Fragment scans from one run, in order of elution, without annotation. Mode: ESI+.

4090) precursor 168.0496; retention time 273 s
{150.058|50%; 142.014|50%; 126.028|100%; 122.082|75%; 120.083|100%; 113.004|50%; 108.016|50%; 105.064|75%; 104.062|50%; 103.055|50%; 94.069|50%; 93.070|50%; 87.081|50%; 84.998|50%; 67.056|75%; 59.047|75%; 44.050|100%; 43.031|100%}

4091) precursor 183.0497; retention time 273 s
{137.074|15%; 136.013|23%; 126.023|71%; 111.001|15%; 108.998|98%; 108.017|23%; 102.077|15%; 100.971|79%; 99.981|23%; 85.050|15%; 84.000|15%; 73.041|100%; 58.029|23%; 56.970|15%; 54.986|8%; 45.033|23%; 44.052|23%; 40.987|8%}

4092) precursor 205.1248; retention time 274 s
{181.986|15%; 170.065|24%; 163.972|79%; 159.093|15%; 146.064|91%; 144.083|41%; 143.075|24%; 142.069|28%; 132.083|31%; 120.930|15%; 118.066|99%; 117.057|15%; 115.057|20%; 91.056|15%; 72.082|100%; 60.048|24%; 56.966|48%; 44.050|15%}

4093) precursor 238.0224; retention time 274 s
{190.914|67%; 156.063|67%; 144.085|67%; 126.053|67%; 125.080|67%; 118.069|100%; 117.071|67%; 110.063|67%; 107.041|33%; 89.038|33%; 87.039|33%; 85.997|33%; 82.003|33%; 72.086|33%; 59.052|67%; 56.963|33%; 51.926|33%; 41.043|33%}

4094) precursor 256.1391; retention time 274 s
{215.104|24%; 214.962|24%; 196.948|59%; 172.949|24%; 154.937|47%; 142.960|24%; 121.042|12%; 106.061|12%; 102.948|12%; 98.977|100%; 97.067|12%; 95.064|12%; 89.067|12%; 87.101|12%; 84.000|12%; 83.004|24%; 60.079|12%; 57.958|12%}

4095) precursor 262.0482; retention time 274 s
{196.944|40%; 190.982|40%; 173.953|40%; 163.972|40%; 146.945|20%; 142.034|20%; 136.083|100%; 123.047|20%; 121.097|20%; 119.050|40%; 118.087|20%; 116.861|20%; 102.971|40%; 100.974|20%; 99.980|40%; 98.977|80%; 91.056|40%; 56.966|40%}

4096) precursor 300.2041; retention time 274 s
{214.966|93%; 196.950|65%; 172.949|26%; 156.960|13%; 154.938|52%; 149.031|13%; 141.106|26%; 134.932|13%; 132.111|13%; 129.018|13%; 125.989|13%; 111.084|26%; 98.976|39%; 90.900|13%; 71.088|13%; 70.069|100%; 52.066|13%; 44.912|13%}

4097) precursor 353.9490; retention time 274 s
{341.915|67%; 340.931|67%; 313.064|67%; 312.915|67%; 285.907|100%; 214.960|67%; 199.983|67%; 198.986|33%; 198.083|67%; 196.918|33%; 163.979|33%; 154.909|33%; 150.057|33%; 117.028|67%; 106.140|33%; 98.979|33%; 58.046|33%; 42.946|33%}

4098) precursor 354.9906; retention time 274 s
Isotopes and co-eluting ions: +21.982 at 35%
{270.066|60%; 249.942|20%; 244.065|20%; 241.162|20%; 238.214|20%; 235.972|20%; 233.091|20%; 223.983|20%; 214.962|40%; 200.984|40%; 199.981|20%; 163.976|100%; 145.016|20%; 126.028|20%; 123.056|20%; 104.096|20%; 86.094|20%; 84.060|20%}

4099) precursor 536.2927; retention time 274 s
{536.295|51%; 503.146|15%; 490.301|15%; 415.054|37%; 355.212|15%; 341.027|45%; 326.971|15%; 299.080|15%; 281.061|100%; 268.178|22%; 221.092|30%; 201.129|15%; 157.159|7%; 155.091|15%; 147.069|15%; 132.112|7%; 111.971|7%; 86.077|7%}

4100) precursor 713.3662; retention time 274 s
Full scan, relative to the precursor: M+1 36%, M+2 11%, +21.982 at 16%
{677.338|65%; 570.304|26%; 530.252|100%; 447.227|39%; 429.214|65%; 346.177|26%; 328.171|26%; 281.075|26%; 272.258|26%; 267.148|13%; 257.802|13%; 255.984|13%; 245.124|13%; 209.069|13%; 203.109|26%; 83.999|13%; 72.038|13%; 64.923|13%}

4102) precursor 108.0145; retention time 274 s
{83.907|86%; 82.073|86%; 81.048|100%; 80.931|86%; 77.098|86%; 73.078|86%; 71.990|86%; 71.086|86%; 69.966|86%; 66.959|86%; 62.899|86%; 60.896|86%; 60.010|86%; 56.947|86%; 54.913|86%; 44.942|86%; 44.053|100%; 42.036|86%}

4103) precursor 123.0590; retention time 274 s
{123.058|17%; 117.067|4%; 106.024|4%; 105.054|9%; 96.052|4%; 95.069|4%; 82.054|4%; 81.048|17%; 80.051|98%; 79.046|9%; 78.036|21%; 57.975|4%; 56.965|4%; 53.042|9%; 48.953|4%; 42.034|100%; 41.027|26%; 40.017|9%}

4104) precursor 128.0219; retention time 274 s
{88.917|2%; 86.039|2%; 82.964|4%; 82.068|4%; 81.044|4%; 70.068|2%; 69.033|2%; 66.966|9%; 55.059|4%; 50.982|2%; 49.024|2%; 46.929|2%; 45.909|2%; 45.033|4%; 44.051|100%; 43.947|2%; 43.005|2%; 42.036|4%}

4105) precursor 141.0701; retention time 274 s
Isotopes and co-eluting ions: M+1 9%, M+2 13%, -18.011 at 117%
{123.061|18%; 111.005|1%; 99.981|2%; 98.979|2%; 95.063|21%; 83.000|1%; 82.054|3%; 81.046|100%; 72.086|1%; 71.954|2%; 69.049|1%; 56.966|1%; 54.988|2%; 54.034|5%; 42.036|2%}

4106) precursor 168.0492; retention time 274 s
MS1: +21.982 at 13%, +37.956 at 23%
{150.060|21%; 126.027|100%; 123.058|21%; 122.095|32%; 121.084|21%; 120.086|21%; 108.020|21%; 105.067|21%; 104.058|21%; 103.055|21%; 95.064|21%; 94.070|21%; 81.044|53%; 60.958|21%; 59.048|42%; 45.034|32%; 44.054|32%; 43.030|32%}

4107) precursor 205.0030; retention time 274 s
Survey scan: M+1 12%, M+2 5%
{181.980|2%; 170.066|3%; 163.972|100%; 161.958|2%; 159.091|2%; 146.066|16%; 144.083|8%; 143.076|4%; 132.084|3%; 120.930|8%; 118.068|17%; 115.060|3%; 100.011|5%; 97.992|3%; 85.993|4%; 72.083|6%; 60.047|2%; 56.965|65%}

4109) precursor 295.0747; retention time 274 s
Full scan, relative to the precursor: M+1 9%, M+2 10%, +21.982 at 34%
{217.024|2%; 204.096|2%; 192.871|2%; 181.990|8%; 169.990|4%; 163.972|100%; 161.918|2%; 153.071|2%; 149.026|2%; 120.930|4%; 106.086|2%; 103.104|2%; 100.011|2%; 98.061|2%; 69.059|2%; 65.094|2%; 56.967|4%; 45.045|4%}

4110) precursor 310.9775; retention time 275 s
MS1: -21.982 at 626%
{198.919|33%; 197.995|33%; 191.113|33%; 173.819|33%; 172.075|33%; 170.034|33%; 167.970|67%; 165.971|67%; 164.962|33%; 163.976|100%; 143.031|33%; 140.988|33%; 130.869|33%; 122.075|33%; 104.866|33%; 81.947|33%; 57.072|33%; 56.052|33%}

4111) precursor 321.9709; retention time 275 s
{305.207|20%; 292.953|20%; 232.919|20%; 214.958|100%; 190.905|10%; 182.234|10%; 181.984|10%; 179.061|10%; 172.939|10%; 163.976|51%; 154.937|10%; 149.991|10%; 148.039|10%; 143.033|10%; 123.103|10%; 98.982|20%; 76.024|31%; 74.027|10%}

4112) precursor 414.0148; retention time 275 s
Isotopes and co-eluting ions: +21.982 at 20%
{414.010|2%; 307.006|3%; 288.995|100%; 271.966|1%; 163.974|8%}

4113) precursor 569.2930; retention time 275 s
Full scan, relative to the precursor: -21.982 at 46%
{569.285|35%; 442.006|5%; 437.976|5%; 414.013|9%; 318.983|2%; 310.986|2%; 307.006|9%; 288.997|100%; 285.066|2%; 271.966|9%; 184.077|5%; 183.028|2%; 181.992|2%; 169.994|2%; 166.086|2%; 163.976|12%; 148.008|7%; 56.937|2%}

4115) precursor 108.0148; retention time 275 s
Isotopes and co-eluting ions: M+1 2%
{84.928|43%; 81.048|100%; 78.005|43%; 70.881|43%; 70.060|43%; 69.046|43%; 66.022|50%; 65.010|43%; 64.061|43%; 61.977|43%; 59.974|43%; 58.997|50%; 57.955|43%; 54.977|43%; 52.035|43%; 50.911|43%; 44.053|50%; 42.983|43%}

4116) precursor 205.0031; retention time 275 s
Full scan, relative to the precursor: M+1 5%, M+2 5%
{181.988|5%; 170.066|3%; 163.976|100%; 161.954|3%; 146.062|18%; 144.083|6%; 143.083|3%; 142.073|3%; 132.082|4%; 120.933|8%; 118.069|19%; 115.056|4%; 100.008|12%; 85.992|4%; 72.083|9%; 60.047|4%; 56.966|65%; 44.051|2%}

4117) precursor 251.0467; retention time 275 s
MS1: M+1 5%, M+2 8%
{126.025|100%; 108.013|12%; 44.051|3%}

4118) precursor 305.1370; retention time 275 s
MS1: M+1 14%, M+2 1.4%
{305.140|7%; 270.094|22%; 261.146|8%; 244.116|12%; 243.135|16%; 232.118|11%; 226.108|10%; 214.100|12%; 200.088|6%; 199.096|10%; 152.076|5%; 150.057|32%; 126.025|100%; 124.080|10%; 112.089|22%; 110.075|26%; 108.016|21%; 95.063|6%}

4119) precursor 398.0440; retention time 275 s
{295.001|2%; 291.022|4%; 288.986|13%; 273.015|65%; 270.097|3%; 255.982|3%; 226.108|3%; 214.102|2%; 148.007|100%; 132.106|4%; 128.019|1%; 126.022|10%; 124.081|2%; 112.089|1%; 110.070|1%; 108.016|1%; 95.067|1%; 86.099|4%}

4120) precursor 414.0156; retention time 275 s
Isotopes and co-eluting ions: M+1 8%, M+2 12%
{307.007|4%; 288.995|100%; 271.966|2%; 163.974|9%; 148.007|1%}

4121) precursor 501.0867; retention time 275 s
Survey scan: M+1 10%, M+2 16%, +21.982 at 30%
{307.009|1%; 288.997|18%; 251.044|100%; 163.972|1%; 126.025|92%; 108.014|1%}

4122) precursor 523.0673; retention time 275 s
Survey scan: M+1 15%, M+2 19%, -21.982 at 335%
{398.048|18%; 273.029|57%; 251.048|8%; 148.008|100%; 126.025|11%}

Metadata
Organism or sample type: Homo sapiens
Mass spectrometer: ABI Sciex 6600 TripleTOF
Study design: Untargeted metabolomics of MCF-7 breast cancer cells comparing control cells with YEATS4 knockdown cells. The study tests how this histone crotonylation reader affects fatty acid metabolism. Pooled QC samples were also run.
Genotype: wild type
Strain: MCF-7
Material: breast cancer cells
Sample: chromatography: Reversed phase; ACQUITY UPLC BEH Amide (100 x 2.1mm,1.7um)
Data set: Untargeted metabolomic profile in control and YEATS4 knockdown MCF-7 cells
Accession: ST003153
